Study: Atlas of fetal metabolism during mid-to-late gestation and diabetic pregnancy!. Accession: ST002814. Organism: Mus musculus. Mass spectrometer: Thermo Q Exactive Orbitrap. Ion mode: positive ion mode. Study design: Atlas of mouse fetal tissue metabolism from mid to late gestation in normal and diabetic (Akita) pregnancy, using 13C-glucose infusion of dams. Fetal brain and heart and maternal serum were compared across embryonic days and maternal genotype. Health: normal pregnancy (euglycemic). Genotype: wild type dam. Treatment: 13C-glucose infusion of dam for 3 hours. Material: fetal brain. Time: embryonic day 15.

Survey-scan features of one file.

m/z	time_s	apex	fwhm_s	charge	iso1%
157.1078	779	1.2e4	30	-	-
313.0738	779	1.1e4	21	-	-
282.2202	779	1.0e4	610	-	-
180.1012	779	9.8e3	75	-	-
176.1840	779	9.1e3	17	-	-
182.1169	779	7.2e3	37	-	-
143.0479	779	7.2e3	300	-	-
317.0456	779	6.6e3	17	-	-
392.2856	779	6.4e3	65	-	-
173.1357	779	5.7e3	24	-	-
175.1121	782	1.5e5	21	-	-
158.0918	782	1.3e5	30	1	9
175.1263	782	1.3e5	33	-	-
219.0819	782	9.8e4	24	1	11
212.0582	782	6.0e4	17	-	-
175.1496	782	5.8e4	20	-	-
146.1646	782	5.2e4	550	-	-
238.1138	782	4.5e4	24	-	-
70.0650	782	3.7e4	27	-	-
349.2289	782	2.8e4	17	-	-
130.0971	782	2.3e4	33	-	-
175.0830	782	2.2e4	17	-	-
371.2108	782	2.1e4	14	-	-
259.0741	782	1.7e4	17	-	-
391.0507	782	1.5e4	24	-	-
179.0898	782	1.4e4	24	-	-
317.0580	782	1.3e4	24	-	-
235.0556	782	1.3e4	20	-	-
284.1955	782	1.2e4	84	-	-
408.1867	782	1.1e4	17	-	-
235.0972	782	9.5e3	17	-	-
202.1063	782	7.8e3	354	-	-
87.0786	782	7.2e3	17	-	-
175.1063	786	4.1e4	30	-	-
237.0801	786	2.6e4	27	-	-
175.1015	786	2.2e4	24	-	-
158.0958	786	9.1e3	202	-	-
167.0809	786	7.5e3	17	-	-
274.2724	786	6.8e3	38	-	-
164.0662	789	1.6e5	443	1	4
123.0401	789	9.7e4	296	-	-
175.1789	789	9.5e4	24	-	-
255.0965	789	7.8e4	38	1	14
165.0669	789	2.4e4	391	-	-
336.9134	789	8.4e3	13	-	-
220.1319	789	8.1e3	237	-	-
370.2318	789	7.8e3	285	-	-
205.1176	789	5.9e3	59	-	-
175.0550	792	6.6e4	24	-	-
175.1517	792	3.3e4	17	-	-
220.9243	792	1.6e4	214	-	-
134.0805	792	9.2e3	351	-	-
166.0857	792	9.1e3	367	-	-
244.9320	792	8.3e3	122	-	-
180.9034	792	8.1e3	101	-	-
331.0007	792	6.5e3	76	-	-
100.0394	792	5.5e3	52	-	-
400.8852	796	8.3e3	69	-	-
158.9214	796	7.5e3	203	-	-
203.0058	799	2.2e4	202	-	-
322.9086	799	1.2e4	73	-	-
164.0078	799	1.1e4	115	-	-
118.0723	799	7.5e3	344	-	-
299.3041	799	6.6e3	41	-	-
179.0098	799	6.1e3	273	-	-
225.1220	799	6.0e3	296	-	-
136.0752	799	6.0e3	303	-	-
232.1168	799	5.4e3	183	-	-
142.9476	802	5.4e4	227	-	-
274.0557	802	1.9e4	286	-	-
218.9833	802	1.5e4	241	-	-
223.9534	802	1.3e4	248	-	-
396.9134	802	8.2e3	129	-	-
171.0877	802	7.2e3	255	-	-
81.0451	802	5.8e3	95	-	-
124.0036	802	5.4e3	286	-	-
290.0332	806	1.5e4	286	-	-
495.0819	806	1.1e4	14	-	-
354.0341	806	8.7e3	76	-	-
157.0795	806	7.2e3	151	-	-
226.1067	806	6.6e3	252	-	-
253.1463	806	6.3e3	276	-	-
340.0272	806	5.8e3	286	-	-
198.0064	806	5.7e3	34	-	-
451.1174	809	9.0e4	21	1	26
473.0996	809	4.1e4	21	1	23
189.0642	809	3.0e4	24	-	-
212.0734	809	2.9e4	28	-	-
166.0638	809	2.8e4	329	-	-
201.9721	809	1.1e4	150	-	-
242.9983	809	9.0e3	210	-	-
193.0010	809	7.6e3	265	-	-
134.0444	809	6.3e3	289	-	-
176.9610	809	5.5e3	24	-	-
206.1384	809	5.1e3	39	-	-
272.2571	809	4.7e3	27	-	-
211.1159	813	4.0e4	24	-	-
400.2215	813	2.3e4	24	-	-
275.0897	813	1.9e4	272	-	-
291.0672	813	1.5e4	279	-	-
233.0976	813	1.3e4	21	-	-
200.1828	813	9.4e3	289	-	-
252.1292	813	8.3e3	21	-	-
215.0153	813	8.1e3	179	-	-
222.9200	813	8.0e3	217	-	-
140.0207	813	6.9e3	279	-	-
251.0953	813	6.8e3	14	-	-
318.9373	813	6.5e3	133	-	-
197.1528	813	5.1e3	24	-	-
190.1311	816	6.6e4	28	-	-
144.1126	816	3.9e4	21	-	-
189.1428	816	3.2e4	25	-	-
163.0322	816	2.3e4	300	-	-
189.1225	816	1.3e4	35	-	-
172.1075	816	1.0e4	31	-	-
178.9855	816	8.5e3	146	-	-
239.9312	816	7.9e3	286	-	-
233.1233	816	7.1e3	17	-	-
200.1274	816	7.0e3	330	-	-
153.0501	816	6.6e3	214	-	-
195.9735	816	5.7e3	165	-	-
148.0792	816	5.3e3	17	-	-
140.9585	816	5.2e3	141	-	-
211.1687	816	4.5e3	24	-	-
185.1531	816	4.2e3	39	-	-
212.0578	820	5.3e4	17	-	-
212.1253	820	5.3e4	21	-	-
122.0060	820	3.7e4	313	1	15
189.1033	820	3.2e4	17	-	-
189.1600	820	3.1e4	17	-	-
189.2018	820	1.5e4	28	-	-
217.9491	820	1.5e4	238	-	-
189.1509	820	8.5e3	17	-	-
249.1952	820	5.2e3	130	-	-
260.0095	820	4.9e3	31	-	-
227.1379	820	4.9e3	45	-	-
187.1322	820	4.7e3	67	-	-
152.0700	820	4.6e3	148	-	-
92.0708	823	6.5e3	189	-	-
188.9571	823	5.7e3	245	-	-
118.0901	823	5.1e3	77	-	-
353.2052	823	5.0e3	14	-	-
144.1378	823	5.0e3	42	-	-
226.1789	823	5.0e3	169	-	-
342.1682	823	4.9e3	120	-	-
141.1017	823	4.7e3	21	-	-
223.9854	827	4.9e3	45	-	-
104.0742	827	4.5e3	31	-	-
284.8688	830	4.1e4	28	-	-
469.0185	830	8.4e3	25	-	-
473.9736	830	8.3e3	21	-	-
278.8606	830	7.1e3	21	-	-
161.0916	830	5.0e3	21	-	-
138.0657	830	4.3e3	32	-	-
274.9580	834	7.8e4	32	-	-
262.8870	834	7.7e4	28	-	-
279.9134	834	4.6e4	28	-	-
306.8505	834	1.4e4	25	-	-
325.8950	834	1.2e4	25	-	-
360.9044	834	7.6e3	25	-	-
366.9088	834	7.4e3	18	-	-
495.8464	834	7.0e3	21	-	-
300.8425	834	6.7e3	18	-	-
104.0591	834	6.5e3	276	-	-
490.8907	834	5.5e3	18	-	-
321.9115	834	4.5e3	21	-	-
212.1146	837	1.5e4	80	-	-
344.9270	837	5.6e3	21	-	-
394.1873	837	3.9e3	21	-	-
214.1792	841	4.5e3	127	-	-
211.1686	844	4.3e3	57	-	-
104.0822	848	6.7e3	238	-	-
104.0424	848	6.1e3	90	-	-
197.1528	848	4.1e3	42	-	-
212.0642	852	2.5e4	14	-	-
154.0857	852	5.6e3	120	-	-
337.8974	855	1.5e5	25	-	-
354.9239	855	1.1e5	25	-	-
359.8792	855	4.0e4	25	-	-
342.8528	855	3.8e4	25	-	-
364.8347	855	3.5e4	28	-	-
400.8945	855	1.3e4	22	-	-
386.8162	855	1.2e4	25	-	-
405.8485	855	7.9e3	22	-	-
104.0988	855	6.9e3	78	-	-
416.8706	855	6.5e3	14	-	-
342.2005	855	6.3e3	197	-	-
128.0815	855	5.0e3	113	-	-
161.9981	855	4.7e3	134	-	-
104.0670	855	4.5e3	85	-	-
474.8694	855	4.5e3	18	-	-
138.0545	855	4.3e3	50	-	-
141.1017	855	4.2e3	18	-	-
255.2307	855	3.6e3	46	-	-
212.1759	859	4.5e4	92	-	-
141.0504	859	4.2e4	336	-	-
212.0689	859	1.1e4	60	-	-
382.1982	859	5.0e3	35	-	-
468.8564	859	5.0e3	18	-	-
314.1777	859	4.3e3	117	-	-
